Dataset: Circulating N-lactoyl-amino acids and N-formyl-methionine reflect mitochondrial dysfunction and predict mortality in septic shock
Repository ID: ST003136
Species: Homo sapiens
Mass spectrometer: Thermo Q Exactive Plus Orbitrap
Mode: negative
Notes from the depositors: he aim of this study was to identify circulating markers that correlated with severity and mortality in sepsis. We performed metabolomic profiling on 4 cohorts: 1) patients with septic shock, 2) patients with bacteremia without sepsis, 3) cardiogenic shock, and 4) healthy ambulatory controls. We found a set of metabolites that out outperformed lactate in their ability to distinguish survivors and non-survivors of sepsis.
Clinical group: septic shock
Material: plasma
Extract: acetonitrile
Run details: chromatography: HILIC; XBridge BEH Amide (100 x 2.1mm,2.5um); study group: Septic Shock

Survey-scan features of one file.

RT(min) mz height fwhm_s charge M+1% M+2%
4.25 131.084 2.7e5 7 - - -
4.25 174.017 2.6e5 3 - - -
4.25 74.025 2.2e5 22 - - -
4.25 116.972 1.4e5 5 - - -
4.25 148.980 1.2e5 3 - - -
4.25 242.101 1.2e5 5 - - -
4.25 231.068 9.8e4 6 - - -
4.25 127.040 7.8e4 8 - - -
4.25 311.071 7.7e4 6 - - -
4.27 200.061 1.2e6 6 - - -
4.27 129.019 7.4e5 6 - - -
4.27 295.140 4.8e5 5 - - -
4.27 419.229 4.7e5 8 - - -
4.27 204.068 4.2e5 7 - - -
4.27 233.078 3.5e5 8 - - -
4.27 293.014 3.3e5 5 - - -
4.27 553.229 2.7e5 6 - - -
4.27 186.077 2.5e5 4 - - -
4.27 212.091 2.5e5 6 - - -
4.27 254.016 2.3e5 5 - - -
4.27 182.049 2.2e5 5 - - -
4.27 290.068 2.2e5 5 - - -
4.27 188.093 2.1e5 6 - - -
4.27 495.168 2.0e5 8 - - -
4.27 161.082 1.9e5 5 - - -
4.27 283.264 1.7e5 51 - - -
4.27 95.025 1.5e5 49 - - -
4.27 493.146 1.5e5 7 - - -
4.27 296.073 1.3e5 5 - - -
4.27 185.022 8.8e4 7 - - -
4.27 154.012 7.9e4 7 - - -
4.27 148.063 7.7e4 7 - - -
4.27 455.229 6.9e4 5 - - -
4.27 126.905 6.6e4 46 - - -
4.29 210.089 4.9e5 5 - - -
4.29 592.125 3.9e5 7 1 20 30
4.29 143.046 2.6e5 7 - - -
4.29 293.103 1.8e5 5 - - -
4.29 253.050 1.4e5 5 - - -
4.29 317.039 9.1e4 7 - - -
